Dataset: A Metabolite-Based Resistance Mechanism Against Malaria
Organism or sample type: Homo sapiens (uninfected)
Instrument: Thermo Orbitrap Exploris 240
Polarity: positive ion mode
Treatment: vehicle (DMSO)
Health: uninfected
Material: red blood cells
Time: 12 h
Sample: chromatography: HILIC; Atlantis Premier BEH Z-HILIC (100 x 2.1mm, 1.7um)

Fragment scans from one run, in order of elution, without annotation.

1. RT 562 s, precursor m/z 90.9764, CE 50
47.8446  94
52.1159  86
65.2632  97
69.8153  100
73.8627  95
84.1201  85

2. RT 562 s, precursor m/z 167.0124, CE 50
43.2347  44
63.5345  46
67.3272  41
71.8459  36
73.2100  47
84.9597  100
94.8775  42

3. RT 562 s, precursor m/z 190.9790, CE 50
105.9631  100
132.1452  58
133.1832  54

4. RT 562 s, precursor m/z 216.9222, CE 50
53.3841  83
60.7902  84
75.8584  96
77.8989  75
147.6699  100
164.3856  79

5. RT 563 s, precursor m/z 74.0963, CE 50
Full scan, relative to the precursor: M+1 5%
46.0650  11
74.0964  100

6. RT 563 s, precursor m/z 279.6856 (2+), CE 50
60.0808  9
70.0650  17
84.0806  25
120.0806  22
138.0909  4
183.1492  23
206.1516  44
240.1704  6
279.6858  100
306.2163  16

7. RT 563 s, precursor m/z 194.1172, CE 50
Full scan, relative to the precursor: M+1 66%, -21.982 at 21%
58.0652  33
107.0495  23
135.0439  100
138.9221  8
194.1173  71

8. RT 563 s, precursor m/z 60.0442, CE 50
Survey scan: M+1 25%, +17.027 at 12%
42.0337  4
43.0178  38
51.7356  1
60.0443  100

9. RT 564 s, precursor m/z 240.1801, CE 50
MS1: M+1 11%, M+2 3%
51.8030  83
52.5710  83
56.4138  73
90.3095  74
92.7805  95
96.7756  100
98.4277  86

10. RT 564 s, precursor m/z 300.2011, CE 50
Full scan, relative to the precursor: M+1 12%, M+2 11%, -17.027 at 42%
58.4885  97
65.0018  99
67.5723  85
82.4447  93
85.9593  100
162.1740  87
184.6063  83
221.4845  91
222.4433  98

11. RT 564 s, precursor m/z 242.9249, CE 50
53.0802  100
67.9257  78
121.1142  98
145.0750  77

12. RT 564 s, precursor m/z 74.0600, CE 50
46.0650  100
74.0599  5

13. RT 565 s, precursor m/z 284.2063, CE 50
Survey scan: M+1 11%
61.2744  89
80.8307  83
90.1155  91
103.6414  81
153.1361  96
169.2164  100

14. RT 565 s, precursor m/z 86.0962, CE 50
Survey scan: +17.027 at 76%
42.1195  23
86.0965  100

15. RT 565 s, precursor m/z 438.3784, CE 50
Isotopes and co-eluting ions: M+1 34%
59.7825  85
61.7244  93
62.1285  92
70.6166  100
87.3626  98
89.0598  99
116.4337  100
130.3407  86

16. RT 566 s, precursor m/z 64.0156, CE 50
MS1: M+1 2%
51.6092  100
53.6218  76
55.3151  81

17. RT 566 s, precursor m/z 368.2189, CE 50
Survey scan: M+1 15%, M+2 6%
54.0787  98
126.9192  100

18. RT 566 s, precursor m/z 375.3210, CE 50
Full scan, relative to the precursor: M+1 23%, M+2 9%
53.0274  81
58.9427  89
128.0303  82
130.9312  100

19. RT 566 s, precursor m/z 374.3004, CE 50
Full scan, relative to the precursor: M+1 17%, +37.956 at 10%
65.9847  78
208.1477  87
339.6719  97
354.8958  87
362.9467  100

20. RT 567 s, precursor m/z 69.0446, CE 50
40.9327  9
46.2632  10
64.1018  10
69.0446  100

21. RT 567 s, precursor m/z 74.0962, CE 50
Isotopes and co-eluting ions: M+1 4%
46.0650  11
74.0964  100

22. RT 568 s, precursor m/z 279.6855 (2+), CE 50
60.0806  7
67.0542  7
70.0651  16
84.0807  28
120.0807  23
183.1491  25
206.1518  53
240.1707  7
279.6859  100
306.2168  18

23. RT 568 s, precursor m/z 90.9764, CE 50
66.0438  91
83.4710  100

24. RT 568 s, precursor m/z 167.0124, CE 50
65.9228  48
84.9596  100
140.9962  43

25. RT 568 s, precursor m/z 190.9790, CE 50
48.6042  91
56.2423  87
71.4921  81
72.1907  85
72.2980  100
72.6812  79
147.1310  97
184.5309  84

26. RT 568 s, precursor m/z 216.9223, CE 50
53.9722  100
80.9478  95
179.8218  69

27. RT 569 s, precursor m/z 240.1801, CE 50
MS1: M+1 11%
77.2409  98
104.1550  93
130.5432  100

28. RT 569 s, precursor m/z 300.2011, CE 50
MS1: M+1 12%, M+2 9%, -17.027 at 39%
55.2565  73
66.5332  70
68.5830  69
72.8100  70
89.0598  100
97.0523  79
136.4987  75
157.6427  72
228.4444  70

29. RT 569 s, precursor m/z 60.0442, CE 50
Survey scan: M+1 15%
42.0337  2
42.7908  1
43.0178  37
48.6015  1
60.0443  100

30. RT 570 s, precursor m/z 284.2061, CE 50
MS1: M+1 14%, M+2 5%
105.1249  81
153.0379  69
160.0378  100
272.8521  79

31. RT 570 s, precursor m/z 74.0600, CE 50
46.0650  100

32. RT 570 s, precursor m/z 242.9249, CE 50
51.1916  88
60.1177  93
64.0816  87
70.8570  84
118.8149  79
175.3595  100
182.4872  85
220.1132  81

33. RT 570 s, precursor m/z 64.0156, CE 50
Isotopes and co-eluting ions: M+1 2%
41.4695  100
54.5451  70

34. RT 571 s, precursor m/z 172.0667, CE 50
65.0879  42
67.0544  100
77.0276  61
109.1011  50
126.1015  51

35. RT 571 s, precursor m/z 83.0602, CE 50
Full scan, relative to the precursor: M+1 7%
42.0338  100
83.0603  31

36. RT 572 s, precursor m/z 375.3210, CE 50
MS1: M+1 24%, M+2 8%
70.8471  83
73.3569  82
74.7881  98
346.9429  100

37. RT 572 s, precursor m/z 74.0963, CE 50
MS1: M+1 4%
46.0650  11
74.0963  100

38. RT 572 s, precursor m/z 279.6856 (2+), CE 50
60.0809  8
70.0651  18
84.0807  30
120.0807  26
138.0916  7
183.1494  18
206.1517  42
240.1710  6
279.6860  100
306.2173  22

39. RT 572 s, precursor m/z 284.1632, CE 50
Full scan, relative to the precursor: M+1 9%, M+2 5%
239.1054  100
240.1078  21
262.9388  17

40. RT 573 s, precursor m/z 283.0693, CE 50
88.0760  8
131.1181  11
153.9560  6
239.1059  100
283.0699  65

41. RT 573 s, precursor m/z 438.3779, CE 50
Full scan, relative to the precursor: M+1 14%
111.1822  79
131.3160  76
151.7896  85
185.9656  82
244.6510  75
412.8439  100

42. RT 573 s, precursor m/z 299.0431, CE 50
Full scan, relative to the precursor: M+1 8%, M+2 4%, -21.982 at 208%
59.5018  20
94.3625  17
94.9593  18
154.4282  17
211.7346  18
299.0457  100

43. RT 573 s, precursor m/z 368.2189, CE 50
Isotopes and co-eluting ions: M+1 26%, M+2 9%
51.6227  84
59.2040  85
69.7805  79
75.4828  82
131.2548  89
138.9526  81
161.7378  100
168.1021  86
290.5410  82
332.4732  88

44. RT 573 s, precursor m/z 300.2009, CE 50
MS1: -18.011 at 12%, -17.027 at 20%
55.6126  87
86.1359  100

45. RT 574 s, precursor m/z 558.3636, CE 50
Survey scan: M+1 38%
189.0042  44
433.0859  46
499.2967  50
558.3703  100

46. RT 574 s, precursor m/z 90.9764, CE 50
45.0053  86
55.9338  85
62.0212  85
69.0346  85
69.0846  87
77.9811  92
82.0771  90
83.0750  89
83.9037  96
85.8938  100

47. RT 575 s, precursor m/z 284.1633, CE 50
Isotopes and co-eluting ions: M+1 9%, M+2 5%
51.4469  16
59.8129  16
63.4337  16
81.3844  18
131.1178  18
151.3303  18
240.1096  99
241.1025  100

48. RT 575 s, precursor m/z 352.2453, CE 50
52.1911  89
64.8926  100
117.7466  82
120.1225  94
151.0021  84

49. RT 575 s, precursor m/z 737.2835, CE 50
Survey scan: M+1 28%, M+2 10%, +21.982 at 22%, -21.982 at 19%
157.1334  4
261.0877  100

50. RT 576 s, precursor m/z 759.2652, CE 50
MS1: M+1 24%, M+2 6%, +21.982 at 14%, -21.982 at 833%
261.0875  9
283.0695  100

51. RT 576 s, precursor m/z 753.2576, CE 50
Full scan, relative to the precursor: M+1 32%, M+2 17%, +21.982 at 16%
230.0282  2
277.0606  100
295.0616  4
407.0019  2
515.1510  18

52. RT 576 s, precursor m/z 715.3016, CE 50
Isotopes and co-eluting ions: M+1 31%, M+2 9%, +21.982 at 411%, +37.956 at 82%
88.0754  5
112.0996  3
128.0951  2
131.1179  11
152.0373  3
239.1057  100
239.1372  3

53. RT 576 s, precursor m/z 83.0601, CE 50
42.0337  100
83.0602  17

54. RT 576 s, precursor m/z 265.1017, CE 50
50.0639  7
51.0013  7
114.0724  18
247.0914  100

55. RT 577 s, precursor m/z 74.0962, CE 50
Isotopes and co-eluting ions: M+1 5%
46.0651  12
74.0964  100

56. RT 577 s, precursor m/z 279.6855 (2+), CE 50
60.0809  9
67.0546  6
70.0651  15
84.0806  25
120.0810  26
183.1487  22
206.1519  42
240.1711  8
279.6861  100
306.2163  18

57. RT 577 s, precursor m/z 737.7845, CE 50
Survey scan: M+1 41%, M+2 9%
157.1333  5
261.0877  100
262.0905  6

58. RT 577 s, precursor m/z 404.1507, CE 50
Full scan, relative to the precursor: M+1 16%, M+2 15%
65.8422  12
76.3128  14
86.2959  13
87.4950  12
133.7863  14
239.1052  100
273.4865  14
320.5146  14

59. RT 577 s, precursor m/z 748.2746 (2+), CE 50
190.2764  14
261.0886  84
283.0690  100
435.8402  14
720.1580  14
1215.8937  15
1283.1929  16

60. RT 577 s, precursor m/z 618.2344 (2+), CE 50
261.0885  100
289.7208  21
613.4351  27
695.4444  27
1135.0177  27

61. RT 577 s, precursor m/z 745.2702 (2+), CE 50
206.0749  18
238.7085  14
261.0882  100
277.0623  27
705.3627  16

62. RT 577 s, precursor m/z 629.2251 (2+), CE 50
156.7097  36
175.3311  32
228.4318  43
261.0909  43
283.0692  100

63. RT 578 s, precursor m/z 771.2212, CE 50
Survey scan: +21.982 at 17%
294.0100  2
295.0256  33
295.9793  4
296.0237  100
336.0503  4
337.0523  7
533.1261  5
534.1226  39

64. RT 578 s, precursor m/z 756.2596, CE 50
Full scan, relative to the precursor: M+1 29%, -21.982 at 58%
105.9276  26
277.0615  100
279.0590  85

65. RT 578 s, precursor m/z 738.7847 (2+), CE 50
157.1336  4
261.0878  100
262.0905  36
263.0844  14

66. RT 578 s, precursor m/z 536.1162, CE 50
244.7259  4
295.0247  7
296.0236  46
297.0226  42
298.0219  100
339.0480  6
529.1594  4
536.1227  13

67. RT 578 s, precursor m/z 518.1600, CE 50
279.0604  100
280.0602  84
301.7023  52
397.9190  57
472.2206  46

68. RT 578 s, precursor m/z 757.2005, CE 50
279.0630  96
283.0692  100
346.9738  81
391.8468  84
551.3770  86

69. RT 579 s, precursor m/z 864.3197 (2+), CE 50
155.5820  5
228.4317  6
261.0877  100
261.1194  9
277.0615  49
295.4511  5
318.0379  5
319.8405  5
499.1941  6

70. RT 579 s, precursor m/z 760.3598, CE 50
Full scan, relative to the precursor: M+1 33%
239.1064  37
261.0880  15
283.0692  100
284.0702  43
374.3499  7

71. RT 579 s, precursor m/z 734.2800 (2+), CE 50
239.1058  100
273.7562  13
277.0531  57
515.1511  58
709.4991  14
852.1433  14

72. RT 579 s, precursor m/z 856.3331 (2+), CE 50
161.6505  24
239.1076  27
261.0889  100
389.4108  23
739.6705  26
792.6809  27
867.7837  23

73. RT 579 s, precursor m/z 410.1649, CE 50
55.8740  33
61.8390  34
192.1942  37
239.1074  100
274.1105  37

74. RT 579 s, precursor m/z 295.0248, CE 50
51.4934  9
60.4001  10
87.0777  9
168.3703  9
212.6152  10
295.0256  100

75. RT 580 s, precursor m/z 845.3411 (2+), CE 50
154.8697  16
196.7134  17
239.1063  100
239.1332  17
261.0874  70
267.7159  15
350.0023  16
1312.4965  18

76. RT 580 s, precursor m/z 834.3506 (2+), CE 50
165.9165  14
183.3132  16
228.4308  26
239.1061  100
386.2862  14
435.0678  13
443.7105  16
556.1887  15
585.5734  15
664.2034  15

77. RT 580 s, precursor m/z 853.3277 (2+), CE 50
152.4349  7
232.5595  7
239.1062  100
277.0610  46
282.5509  7
495.3728  7
515.1523  14
745.7355  6
1658.3221  7

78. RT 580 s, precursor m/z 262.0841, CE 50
85.0282  29
158.1368  100
177.8831  23

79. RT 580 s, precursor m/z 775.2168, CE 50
296.0254  27
297.0214  79
298.0211  27
299.0155  73
299.0453  100
537.1190  65
657.3823  19

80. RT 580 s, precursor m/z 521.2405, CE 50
93.9592  7
187.9879  8
283.0701  100
473.4915  8

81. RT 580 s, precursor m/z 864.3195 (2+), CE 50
261.0873  100
263.0891  11
277.0624  47
279.0600  15
343.3073  12
384.3807  10
418.2294  10
583.3989  10
635.8040  10
858.4303  10

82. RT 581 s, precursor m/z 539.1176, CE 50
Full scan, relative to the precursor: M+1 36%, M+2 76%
70.0128  5
128.0945  13
175.0258  4
240.9616  6
270.9730  14
299.0072  12
301.0184  100
342.0430  5
539.1188  19

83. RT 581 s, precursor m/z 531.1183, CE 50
93.9649  22
96.0543  17
151.8569  16
157.1341  21
293.0229  100

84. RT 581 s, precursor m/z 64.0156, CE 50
56.5590  100

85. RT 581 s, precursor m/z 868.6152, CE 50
141.7909  61
261.0872  100

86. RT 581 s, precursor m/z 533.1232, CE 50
235.9658  3
265.9772  4
294.0089  3
295.0251  10
296.0236  100
337.0500  6

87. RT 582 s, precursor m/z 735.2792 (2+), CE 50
157.3113  12
239.1057  100
277.0521  61
286.5122  15
318.0762  18
488.7000  11
515.1473  56
516.1587  14
597.8855  12
878.9500  15

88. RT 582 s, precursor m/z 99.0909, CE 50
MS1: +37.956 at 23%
42.6667  88
58.1334  100

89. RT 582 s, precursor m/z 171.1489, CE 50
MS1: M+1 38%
46.0651  100
55.0541  57
72.0444  87
83.0854  34
89.0707  59
94.0354  37
126.8678  33
171.1489  52

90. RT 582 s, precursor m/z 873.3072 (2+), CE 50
277.0619  100
278.0636  11
386.5880  11

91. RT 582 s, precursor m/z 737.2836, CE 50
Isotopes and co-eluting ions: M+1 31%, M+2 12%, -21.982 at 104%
157.1334  4
261.0878  100

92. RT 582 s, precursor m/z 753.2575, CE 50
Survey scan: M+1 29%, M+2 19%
277.0611  100
295.0637  3
515.1509  12

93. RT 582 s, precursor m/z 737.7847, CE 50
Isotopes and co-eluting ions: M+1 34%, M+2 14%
157.1333  4
261.0877  100
262.0905  7

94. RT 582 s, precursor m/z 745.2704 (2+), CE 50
165.8748  15
176.3701  18
261.0866  100
277.0631  37
497.9379  18

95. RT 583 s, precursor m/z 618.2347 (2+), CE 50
140.9191  40
154.7192  39
261.0881  100

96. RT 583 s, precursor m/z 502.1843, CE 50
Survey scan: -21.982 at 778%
61.0496  4
84.0809  5
92.9730  5
114.0725  5
192.0525  4
239.1061  43
247.0915  100
263.0853  9
265.1019  9

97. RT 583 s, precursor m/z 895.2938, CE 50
191.3360  74
228.4209  100
330.7836  90

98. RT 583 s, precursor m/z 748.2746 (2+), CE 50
156.4987  36
258.0724  31
261.0880  97
283.0704  100
413.3067  32
696.8756  36

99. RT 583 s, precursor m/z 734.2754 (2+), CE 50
152.0379  7
239.1057  100
240.1084  6
277.0524  62
295.0626  11
318.0798  10
514.0083  7
515.1505  75

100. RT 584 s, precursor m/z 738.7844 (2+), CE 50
157.1333  4
261.0878  100
262.0906  34
263.0847  14
